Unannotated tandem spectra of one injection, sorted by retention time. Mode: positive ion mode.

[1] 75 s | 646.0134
mz         height
109.028    80
169.100    96
336.695    123
341.235    104
388.370    80
389.856    106
416.355    100
416.412    80
439.322    87
451.358    87
454.171    80
475.093    94
492.297    80
522.765    94
541.794    100
551.951    98
577.073    77
644.009    999

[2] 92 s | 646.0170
mz         height
313.198    94
355.900    129
423.823    124
429.663    126
440.848    100
441.892    91
446.860    95
447.863    130
450.134    86
453.815    114
476.195    84
488.766    104
510.215    101
518.791    87
528.810    87
571.081    95
571.128    106
644.007    999

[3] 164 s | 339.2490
mz         height
107.098    47
109.098    52
147.075    49
151.109    45
153.093    56
161.138    58
169.069    76
194.090    47
196.123    55
215.111    49
245.299    57
292.264    53
296.100    66
296.294    999
296.360    53
297.298    154
321.068    47
321.164    51

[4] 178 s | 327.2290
mz         height
107.050    55
110.104    45
139.119    40
147.118    88
172.060    42
173.131    45
184.113    49
191.143    44
209.129    52
227.140    47
231.138    41
234.980    40
239.062    41
239.179    47
257.146    41
282.321    47
325.266    49
327.229    999

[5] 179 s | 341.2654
mz         height
95.083     160
105.036    98
106.087    168
121.028    98
185.131    84
191.185    87
201.166    130
227.168    104
232.206    124
251.128    98
283.291    109
296.299    109
297.165    84
297.299    138
297.333    108
338.865    84
339.198    126
341.266    999

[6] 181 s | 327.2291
mz         height
93.071     119
99.084     95
105.071    82
128.107    89
164.152    80
171.112    84
191.185    89
225.070    89
238.104    107
250.149    85
255.132    77
257.149    80
270.098    114
287.206    77
287.290    81
325.037    80
325.211    176
327.230    999

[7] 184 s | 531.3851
mz         height
93.073     86
148.087    76
152.066    88
163.001    84
190.984    204
199.133    74
210.183    76
233.076    119
249.163    78
263.087    82
270.304    83
282.987    77
300.898    79
355.814    83
357.233    74
529.367    100
529.583    73
531.385    999

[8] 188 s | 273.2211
mz         height
95.085     226
97.064     152
107.083    210
121.100    151
131.088    209
133.103    157
145.102    170
161.133    154
171.116    200
175.113    174
179.146    190
189.162    160
201.162    325
203.145    237
215.136    162
255.210    204
256.262    151
273.219    999

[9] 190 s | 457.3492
mz         height
95.080     27
107.053    47
135.043    29
145.126    37
163.087    44
163.153    36
175.109    28
185.995    27
315.207    34
321.232    29
345.233    44
347.205    28
355.263    46
404.211    33
413.250    29
416.152    29
417.232    28
457.350    999

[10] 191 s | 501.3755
mz         height
100.106    74
158.968    69
162.999    81
183.116    71
184.892    152
184.980    65
197.132    75
224.087    80
240.892    74
259.254    71
269.252    62
273.119    64
304.978    63
307.075    70
323.813    65
385.289    90
394.948    62
501.375    999

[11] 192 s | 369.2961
mz         height
56.937     105
116.071    98
147.116    112
151.116    124
170.109    103
173.094    112
184.892    105
185.096    102
233.074    96
255.097    119
268.154    98
285.002    105
299.169    103
324.326    340
327.225    226
328.228    205
337.143    105
369.296    999

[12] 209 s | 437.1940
mz         height
107.966    93
128.071    94
132.039    84
135.120    106
139.110    104
144.082    86
149.022    146
176.105    86
177.127    111
183.033    84
184.894    119
215.181    84
299.267    80
303.119    164
335.132    79
435.223    84
435.381    80
437.194    999

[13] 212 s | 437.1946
mz         height
125.092    137
149.025    202
149.056    133
185.914    168
188.097    131
213.087    137
240.008    129
242.035    148
242.280    148
253.152    126
303.120    129
327.242    135
353.161    151
392.283    148
393.216    124
417.370    133
435.346    160
437.192    999

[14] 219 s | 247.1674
mz         height
64.065     66
83.057     97
96.091     84
98.066     113
107.061    200
124.089    999
125.091    63
142.056    84
144.081    66
148.088    247
160.118    63
162.106    59
165.110    65
179.117    75
194.166    65
214.055    74
228.243    77
229.238    71

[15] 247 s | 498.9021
mz         height
90.977     281
145.966    162
158.963    700
159.967    127
162.993    135
182.896    389
184.887    370
203.071    123
213.090    127
226.952    999
230.984    121
236.106    127
247.103    147
252.875    125
268.298    111
281.007    115
322.865    301
340.155    111

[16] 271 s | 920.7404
mz         height
84.082     809
101.073    471
102.053    628
110.097    504
121.087    623
129.102    999
130.104    519
159.088    599
173.127    495
191.102    471
215.137    657
233.098    504
261.154    652
373.199    490
407.179    704
537.245    490
572.331    552
827.425    485

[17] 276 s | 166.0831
mz         height
49.910     61
61.897     82
79.925     65
84.959     999
85.961     82
86.953     78
97.973     98
102.967    66
109.071    59
121.082    76
124.085    106
130.969    91
134.939    54
134.967    76
148.923    56
150.916    124
156.984    74
159.959    59

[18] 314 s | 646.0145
mz         height
169.079    140
313.207    152
328.876    140
339.136    152
341.876    140
347.846    167
402.494    148
405.155    127
408.921    140
410.027    167
449.316    142
523.448    157
556.154    144
560.861    140
566.747    133
568.102    133
586.856    144
644.013    999

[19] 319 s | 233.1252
mz         height
98.000     238
119.915    238
134.953    216
150.915    282
150.963    365
153.051    216
156.973    365
158.980    225
159.081    203
168.925    501
168.973    222
174.097    295
174.983    441
184.971    254
186.938    330
198.932    999
216.940    555
229.940    209

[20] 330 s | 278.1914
mz         height
119.087    125
124.096    133
131.076    125
149.023    327
179.081    129
179.990    127
180.946    198
185.892    133
187.920    140
198.932    280
204.090    129
213.949    146
216.939    297
219.054    142
233.135    215
234.950    999
235.948    192
239.943    125

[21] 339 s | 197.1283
mz         height
84.031     104
98.060     95
106.992    151
120.951    252
125.002    99
125.116    100
138.964    496
140.958    160
153.067    97
154.076    174
156.968    475
157.961    125
166.966    92
174.977    999
176.976    317
178.908    93
192.984    124
197.126    139

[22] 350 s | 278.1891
mz         height
84.962     133
134.942    178
149.026    254
162.935    138
170.962    169
180.919    175
183.038    135
193.952    131
211.971    130
213.918    178
216.939    302
218.934    169
230.932    230
233.138    137
234.952    999
244.921    195
249.948    154
252.970    194

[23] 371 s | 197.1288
mz         height
95.082     146
98.057     159
108.023    127
127.088    120
135.092    146
138.954    389
140.959    140
154.074    466
156.963    769
158.968    149
167.182    140
174.973    999
175.973    173
179.964    131
191.941    125
192.984    203
194.994    127
195.120    194

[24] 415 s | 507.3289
mz         height
90.979     45
105.067    40
127.035    34
136.064    41
171.063    53
205.042    37
211.143    67
226.041    35
232.112    34
233.076    35
242.038    36
273.023    39
313.318    33
327.227    45
381.181    43
395.379    35
464.194    38
507.328    999

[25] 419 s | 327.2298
mz         height
95.082     98
102.042    93
111.049    96
145.103    101
171.008    94
171.112    84
173.058    98
181.161    91
186.104    84
200.079    102
215.254    116
218.125    91
285.269    87
309.218    104
310.310    84
311.319    85
325.213    84
327.229    999

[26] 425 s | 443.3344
mz         height
104.046    132
133.066    95
135.117    98
136.059    102
141.089    106
173.081    109
177.138    113
250.109    143
250.920    140
301.154    127
309.183    113
311.081    107
322.834    122
327.230    154
343.128    97
378.344    104
399.175    102
443.335    999

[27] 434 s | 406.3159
mz         height
97.059     86
127.068    86
179.087    82
184.887    79
187.070    78
207.153    79
258.949    98
273.074    78
280.096    83
327.219    86
360.313    999
361.314    306
363.236    124
373.226    112
387.152    79
390.143    89
404.352    87
406.316    618

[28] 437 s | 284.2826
mz         height
88.072     130
89.072     130
91.048     138
94.064     143
95.081     149
102.088    120
103.051    140
130.122    143
134.092    276
135.999    111
155.133    134
167.073    130
173.119    120
184.025    136
188.111    120
218.146    118
282.210    201
284.283    999

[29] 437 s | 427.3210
mz         height
125.032    96
136.075    96
139.125    150
185.882    157
213.137    135
225.154    103
240.869    102
247.055    98
265.135    98
274.095    107
302.800    107
325.322    123
343.169    102
365.187    137
367.218    102
391.248    109
425.276    151
427.322    999

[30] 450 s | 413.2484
mz         height
119.080    158
119.100    226
133.056    163
173.050    165
175.154    185
189.004    229
190.008    287
247.083    160
250.872    160
264.158    168
301.129    352
355.252    216
369.182    168
410.456    299
411.290    280
411.328    233
411.452    591
413.246    999

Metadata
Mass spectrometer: maXis
Run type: blank
Method: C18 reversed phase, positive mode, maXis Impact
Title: Metabolome vs Metagenome Project
